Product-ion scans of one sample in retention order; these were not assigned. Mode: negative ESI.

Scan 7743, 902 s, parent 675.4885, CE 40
VERY STRONG (over 70%): [281.2495]
WEAK (up to 10%): [164.0771	128.8331	385.8492]

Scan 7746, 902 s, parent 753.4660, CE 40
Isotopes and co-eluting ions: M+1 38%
VERY STRONG (over 70%): [471.2098	226.9872]
STRONG (30 to 70%): [381.1600	208.9768]
MEDIUM (10 to 30%): [302.2760	210.9564	363.1515	281.2496	115.9209	302.3174]
WEAK (up to 10%): [174.9395	196.1633	554.1957	307.2603	441.4270]

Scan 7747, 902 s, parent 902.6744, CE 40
VERY STRONG (over 70%): [902.6838	281.2492]
MEDIUM (10 to 30%): [302.2880	282.2521]
WEAK (up to 10%): [101.1388	73.0719]

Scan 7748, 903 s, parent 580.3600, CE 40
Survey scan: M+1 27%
VERY STRONG (over 70%): [281.2495]
STRONG (30 to 70%): [506.3247	302.2837]
MEDIUM (10 to 30%): [78.9590	59.0139	224.0697]
WEAK (up to 10%): [392.3235]

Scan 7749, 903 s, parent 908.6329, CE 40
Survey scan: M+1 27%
VERY STRONG (over 70%): [381.1601	626.3853]
STRONG (30 to 70%): [382.1619	363.1501	625.3831	364.1527]
MEDIUM (10 to 30%): [302.2962	210.9560]
WEAK (up to 10%): [626.2839	281.2460	589.5361]

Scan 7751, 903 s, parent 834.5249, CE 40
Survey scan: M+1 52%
VERY STRONG (over 70%): [283.2657	78.9593]
STRONG (30 to 70%): [419.2581	152.9963	747.4933]
MEDIUM (10 to 30%): [327.2326	437.2659]
WEAK (up to 10%): [282.2523	96.9696	463.2251	834.5312	641.2333	407.7748	290.3068	149.1287	184.0840	71.0474]

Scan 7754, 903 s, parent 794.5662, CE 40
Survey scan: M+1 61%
VERY STRONG (over 70%): [331.2641]
STRONG (30 to 70%): [283.2655	794.5704]
MEDIUM (10 to 30%): [78.9591	302.3076	480.3140	498.1306]
WEAK (up to 10%): [190.1069	744.5137	112.0852	224.7813	109.9897	101.1359	172.8560]

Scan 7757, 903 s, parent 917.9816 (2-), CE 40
VERY STRONG (over 70%): [917.9813]
MEDIUM (10 to 30%): [290.0878]
WEAK (up to 10%): [1545.8713	1544.8542	883.9202	728.9090	439.5444	127.9147	136.3007	153.3110	126.0563]

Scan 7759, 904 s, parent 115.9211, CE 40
VERY STRONG (over 70%): [115.9210]
STRONG (30 to 70%): [99.9261]
WEAK (up to 10%): [100.9263]

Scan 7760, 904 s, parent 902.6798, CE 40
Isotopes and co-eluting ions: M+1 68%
VERY STRONG (over 70%): [902.6826	281.2487]
MEDIUM (10 to 30%): [302.2830	282.2524	302.3166	744.1486	496.5117]
WEAK (up to 10%): [402.8093	85.0341]

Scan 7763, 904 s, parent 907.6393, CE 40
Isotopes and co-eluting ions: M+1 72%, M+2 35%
VERY STRONG (over 70%): [381.1599	625.3814]
STRONG (30 to 70%): [363.1497]
WEAK (up to 10%): [302.2944	365.1277	281.2476	210.9559	581.4678	93.0528	241.0533]

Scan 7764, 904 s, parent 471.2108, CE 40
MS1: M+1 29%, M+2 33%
VERY STRONG (over 70%): [226.9873	381.1602]
STRONG (30 to 70%): [208.9771	210.9560]
MEDIUM (10 to 30%): [363.1489	471.2104]
WEAK (up to 10%): [365.1294	302.2882	455.1786	244.9980	212.9352	209.0002	437.1683	59.0077	299.6801]

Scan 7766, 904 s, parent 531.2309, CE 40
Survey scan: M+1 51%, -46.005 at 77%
VERY STRONG (over 70%): [302.2971]
MEDIUM (10 to 30%): [139.0698	55.0520	332.6562]

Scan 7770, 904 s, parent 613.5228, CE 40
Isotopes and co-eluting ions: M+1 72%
VERY STRONG (over 70%): [302.2883]
MEDIUM (10 to 30%): [97.1122	107.8747	96.0752]

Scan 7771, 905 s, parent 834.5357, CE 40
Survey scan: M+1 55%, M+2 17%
VERY STRONG (over 70%): [283.2661]
STRONG (30 to 70%): [78.9592	419.2583	152.9965	747.4981]
MEDIUM (10 to 30%): [327.2330	437.2655	302.2743	59.0140]
WEAK (up to 10%): [302.3142	96.9699	463.2254	283.2354	733.2673	684.7681	315.8199	96.8882]

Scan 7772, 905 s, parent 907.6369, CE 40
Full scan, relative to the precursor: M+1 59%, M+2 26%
VERY STRONG (over 70%): [381.1604	625.3795]
STRONG (30 to 70%): [363.1512	302.3051]
MEDIUM (10 to 30%): [163.1167]
WEAK (up to 10%): [133.8876	531.0383	135.1683]

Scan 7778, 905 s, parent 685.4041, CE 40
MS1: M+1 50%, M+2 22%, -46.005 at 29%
VERY STRONG (over 70%): [381.1600]
STRONG (30 to 70%): [625.3818	363.1498]
MEDIUM (10 to 30%): [331.2644]
WEAK (up to 10%): [365.1291	423.1142	441.1272	210.9549	270.9229	459.1335	437.1643	321.1235	258.0962]

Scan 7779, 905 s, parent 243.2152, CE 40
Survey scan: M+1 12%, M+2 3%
VERY STRONG (over 70%): [243.2155]
MEDIUM (10 to 30%): [227.1838]
WEAK (up to 10%): [142.9256	141.9291	89.0431	101.0430	130.1342	68.8975	95.9904	74.0847]

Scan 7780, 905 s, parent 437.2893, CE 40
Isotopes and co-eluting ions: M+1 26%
VERY STRONG (over 70%): [152.9963]
STRONG (30 to 70%): [78.9594]
MEDIUM (10 to 30%): [331.2643	105.0172]
WEAK (up to 10%): [302.3001	96.9702	293.9087	226.9415	205.2505]

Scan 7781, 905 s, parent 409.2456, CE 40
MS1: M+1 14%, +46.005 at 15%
VERY STRONG (over 70%): [59.0140]
STRONG (30 to 70%): [96.9605	302.2913]
MEDIUM (10 to 30%): [78.9591	349.2222	152.9958]
WEAK (up to 10%): [242.8256	140.8290	149.8896	229.8326]

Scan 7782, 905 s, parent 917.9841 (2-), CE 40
VERY STRONG (over 70%): [917.9803]
STRONG (30 to 70%): [290.0893]
MEDIUM (10 to 30%): [1544.8588	1545.8660	302.2856]
WEAK (up to 10%): [142.0507	138.0563	152.9969	126.0564	1546.8604	581.1815	154.0511	845.9252	906.0424	743.3556	690.9131	138.2392]

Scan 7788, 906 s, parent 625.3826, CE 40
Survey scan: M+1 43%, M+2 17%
VERY STRONG (over 70%): [381.1601]
STRONG (30 to 70%): [363.1497]
MEDIUM (10 to 30%): [625.3822]
WEAK (up to 10%): [365.1276	210.9569	609.3535	212.9351]

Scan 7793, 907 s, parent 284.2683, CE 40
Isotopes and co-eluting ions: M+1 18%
VERY STRONG (over 70%): [284.2684]
WEAK (up to 10%): [115.9217	62.8922	172.9390	99.9272	76.9586	93.9486]

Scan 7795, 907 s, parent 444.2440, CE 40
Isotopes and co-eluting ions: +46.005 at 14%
VERY STRONG (over 70%): [444.2444]
MEDIUM (10 to 30%): [302.2938]
WEAK (up to 10%): [116.9293	202.9684	220.1799	302.2528	105.9582	80.9636	287.6962]

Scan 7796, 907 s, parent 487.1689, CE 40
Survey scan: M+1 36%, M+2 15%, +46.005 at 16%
VERY STRONG (over 70%): [487.1660]
MEDIUM (10 to 30%): [455.1410	423.1153	130.0166	375.9009	331.0085	220.1476	56.9245]

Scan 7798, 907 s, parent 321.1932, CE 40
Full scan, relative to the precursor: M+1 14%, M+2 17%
VERY STRONG (over 70%): [321.1925]
STRONG (30 to 70%): [76.9703	303.1826]
WEAK (up to 10%): [287.1517	150.9892	94.9806	305.1622	74.9910	134.9941	152.9682	136.9733	64.9175]

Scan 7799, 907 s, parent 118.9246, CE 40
VERY STRONG (over 70%): [118.9246]
WEAK (up to 10%): [101.9244	99.9261]

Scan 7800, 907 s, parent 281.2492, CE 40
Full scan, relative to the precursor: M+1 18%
VERY STRONG (over 70%): [281.2492]
WEAK (up to 10%): [70.3115]

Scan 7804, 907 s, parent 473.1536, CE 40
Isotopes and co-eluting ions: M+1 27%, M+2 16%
VERY STRONG (over 70%): [473.1519]
MEDIUM (10 to 30%): [228.9299	455.1410	423.1135	441.1276]
WEAK (up to 10%): [228.9837	383.1609	210.9763	152.1847	148.1235	66.9063]

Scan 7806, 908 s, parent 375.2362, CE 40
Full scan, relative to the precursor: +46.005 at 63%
VERY STRONG (over 70%): [131.0140]
MEDIUM (10 to 30%): [302.2907	130.0181]
WEAK (up to 10%): [361.8881	130.8233	64.0167]

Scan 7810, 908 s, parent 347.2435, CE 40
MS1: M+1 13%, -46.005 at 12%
VERY STRONG (over 70%): [59.0141]
STRONG (30 to 70%): [302.2832	232.3976]
MEDIUM (10 to 30%): [50.3207]

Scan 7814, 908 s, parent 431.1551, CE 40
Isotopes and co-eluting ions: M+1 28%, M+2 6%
VERY STRONG (over 70%): [116.9289	160.9362]
STRONG (30 to 70%): [142.9251]
MEDIUM (10 to 30%): [431.1493	387.1477	343.1405	302.2980	99.9262]
WEAK (up to 10%): [172.9564	323.0795	217.0321	187.0450]

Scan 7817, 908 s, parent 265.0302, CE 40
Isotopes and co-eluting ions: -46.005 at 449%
VERY STRONG (over 70%): [133.0097]
MEDIUM (10 to 30%): [265.0313	221.0247	131.0139	96.9604]
WEAK (up to 10%): [132.0129	188.0496	59.0139]

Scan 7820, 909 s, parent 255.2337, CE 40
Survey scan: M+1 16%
VERY STRONG (over 70%): [255.2336]
WEAK (up to 10%): [255.1703	255.3145]

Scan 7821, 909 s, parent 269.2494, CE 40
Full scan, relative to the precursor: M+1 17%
VERY STRONG (over 70%): [269.2493]
WEAK (up to 10%): [269.3340	269.3222	269.1821]

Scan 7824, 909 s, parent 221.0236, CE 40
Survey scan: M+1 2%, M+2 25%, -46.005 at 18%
VERY STRONG (over 70%): [221.0238]
MEDIUM (10 to 30%): [89.0026]
WEAK (up to 10%): [88.0061	177.0175	203.0139	172.0091	178.0143]

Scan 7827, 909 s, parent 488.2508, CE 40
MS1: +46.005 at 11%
VERY STRONG (over 70%): [488.2492]
STRONG (30 to 70%): [130.0176	131.0136	444.2450]
MEDIUM (10 to 30%): [470.2360	357.2284	442.0630	356.2310	302.2872	352.1800	363.3739	258.2036]

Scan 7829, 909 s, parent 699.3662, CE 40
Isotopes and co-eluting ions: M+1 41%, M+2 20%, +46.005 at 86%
VERY STRONG (over 70%): [699.3692]
MEDIUM (10 to 30%): [455.1427	395.1743	639.3962	78.9594	281.2490	662.7684	512.4625	200.8395	149.9510]

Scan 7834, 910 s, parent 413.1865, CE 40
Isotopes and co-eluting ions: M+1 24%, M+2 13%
VERY STRONG (over 70%): [168.9634]
MEDIUM (10 to 30%): [154.9480	413.1880]
WEAK (up to 10%): [186.9738	302.2967	397.1566	381.1634	365.1242	214.0862]

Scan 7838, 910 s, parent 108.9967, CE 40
VERY STRONG (over 70%): [76.9703]
STRONG (30 to 70%): [108.9967	94.9809]
WEAK (up to 10%): [60.9751	100.1025	95.1298]

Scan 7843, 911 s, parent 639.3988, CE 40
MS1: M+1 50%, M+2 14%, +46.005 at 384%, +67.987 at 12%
VERY STRONG (over 70%): [395.1754]
STRONG (30 to 70%): [363.1493]
MEDIUM (10 to 30%): [639.3989]
WEAK (up to 10%): [302.2793	208.9737	607.3713	140.0845	228.8779	467.7533	173.0642]

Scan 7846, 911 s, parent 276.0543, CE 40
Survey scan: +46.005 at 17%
VERY STRONG (over 70%): [131.0147]
STRONG (30 to 70%): [130.0179	276.0541	145.0295	232.0468	144.0335]
MEDIUM (10 to 30%): [152.1925	119.1620	211.0479	67.0662	111.0917]

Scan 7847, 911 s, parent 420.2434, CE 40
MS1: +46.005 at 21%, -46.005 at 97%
VERY STRONG (over 70%): [302.2898	176.0202]
STRONG (30 to 70%): [402.2346	244.8686]
MEDIUM (10 to 30%): [132.0139	262.3269	72.0655]

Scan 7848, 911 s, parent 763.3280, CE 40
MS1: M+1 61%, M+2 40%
VERY STRONG (over 70%): [274.8810]
STRONG (30 to 70%): [302.2951	501.0940	519.0991]
MEDIUM (10 to 30%): [99.8695	259.9850	77.0542	202.2568]

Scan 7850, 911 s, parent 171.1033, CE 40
VERY STRONG (over 70%): [171.1032]
WEAK (up to 10%): [148.0964]

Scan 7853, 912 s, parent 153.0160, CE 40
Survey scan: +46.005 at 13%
VERY STRONG (over 70%): [133.0097]
MEDIUM (10 to 30%): [153.0157	78.9593]
WEAK (up to 10%): [134.0075	147.1315	129.8950	65.8844	103.9868	69.9738]

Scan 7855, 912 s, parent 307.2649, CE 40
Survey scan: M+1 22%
VERY STRONG (over 70%): [307.2646]
WEAK (up to 10%): [302.2919]

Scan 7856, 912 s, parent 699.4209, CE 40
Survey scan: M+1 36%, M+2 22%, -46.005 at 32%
VERY STRONG (over 70%): [302.3052]
STRONG (30 to 70%): [455.1411	395.1753	509.2838	639.3937]
MEDIUM (10 to 30%): [281.2494	236.0231]

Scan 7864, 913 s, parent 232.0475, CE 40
VERY STRONG (over 70%): [232.0477]
STRONG (30 to 70%): [59.0140]
MEDIUM (10 to 30%): [142.9248	143.9253]

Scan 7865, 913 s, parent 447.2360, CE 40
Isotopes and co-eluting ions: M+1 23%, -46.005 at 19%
VERY STRONG (over 70%): [447.2375]
MEDIUM (10 to 30%): [311.8804	62.9235	396.7921	53.0602]

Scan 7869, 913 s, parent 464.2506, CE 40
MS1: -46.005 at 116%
VERY STRONG (over 70%): [446.2373	302.2845]
STRONG (30 to 70%): [78.9590	445.7042	116.8689]

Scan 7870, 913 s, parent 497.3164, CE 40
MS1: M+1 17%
VERY STRONG (over 70%): [497.3183]
STRONG (30 to 70%): [96.9606]
MEDIUM (10 to 30%): [302.3000	160.0964	80.9637	349.0472	102.1013	81.8747]

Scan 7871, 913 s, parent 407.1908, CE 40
VERY STRONG (over 70%): [116.9289	407.1932	99.9262]
STRONG (30 to 70%): [104.8573	381.0180	119.0457	160.8876	59.9617]
MEDIUM (10 to 30%): [177.1459	138.9369]

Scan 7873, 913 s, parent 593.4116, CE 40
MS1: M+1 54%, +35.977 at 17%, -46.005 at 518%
VERY STRONG (over 70%): [301.2538	209.8303	296.7554	263.0591	276.1979	217.0318	460.1143]

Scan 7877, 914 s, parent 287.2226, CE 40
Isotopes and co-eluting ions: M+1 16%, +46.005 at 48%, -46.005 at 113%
VERY STRONG (over 70%): [140.4571	177.7283	172.9561	277.2307]
STRONG (30 to 70%): [130.2407]

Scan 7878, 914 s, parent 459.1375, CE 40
VERY STRONG (over 70%): [459.1372]
MEDIUM (10 to 30%): [214.9147	425.0912	120.0870	306.1147]

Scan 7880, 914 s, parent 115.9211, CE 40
VERY STRONG (over 70%): [115.9210]
STRONG (30 to 70%): [99.9261]
WEAK (up to 10%): [100.9262]

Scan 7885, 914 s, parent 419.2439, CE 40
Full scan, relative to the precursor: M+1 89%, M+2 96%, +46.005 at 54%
VERY STRONG (over 70%): [175.0224]
STRONG (30 to 70%): [161.0018	59.0142	172.9523	401.2354	270.9115	251.1433]

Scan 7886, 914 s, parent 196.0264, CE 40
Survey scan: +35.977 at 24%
VERY STRONG (over 70%): [132.0133	133.0098]
STRONG (30 to 70%): [176.0211	177.0164	65.0021]
MEDIUM (10 to 30%): [62.9900]

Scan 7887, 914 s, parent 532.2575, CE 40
VERY STRONG (over 70%): [302.2830]
STRONG (30 to 70%): [514.2512	524.6105	181.9126	288.1389	293.1851	239.9754]
MEDIUM (10 to 30%): [110.0444	72.0901]

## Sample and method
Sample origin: Mus musculus
Acquired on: Thermo Q Exactive HF hybrid Orbitrap
Preparation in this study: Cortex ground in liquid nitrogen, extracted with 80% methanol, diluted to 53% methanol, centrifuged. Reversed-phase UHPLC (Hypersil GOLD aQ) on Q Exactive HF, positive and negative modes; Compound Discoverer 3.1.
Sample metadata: material: anterior cingulate cortex; genotype: FMR1 knockout; treatment: KO; sample source: Anterior Cingulate Cortex
Data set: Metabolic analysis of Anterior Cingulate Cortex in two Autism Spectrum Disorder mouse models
